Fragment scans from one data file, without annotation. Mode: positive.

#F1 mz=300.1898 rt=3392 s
300.1898:100
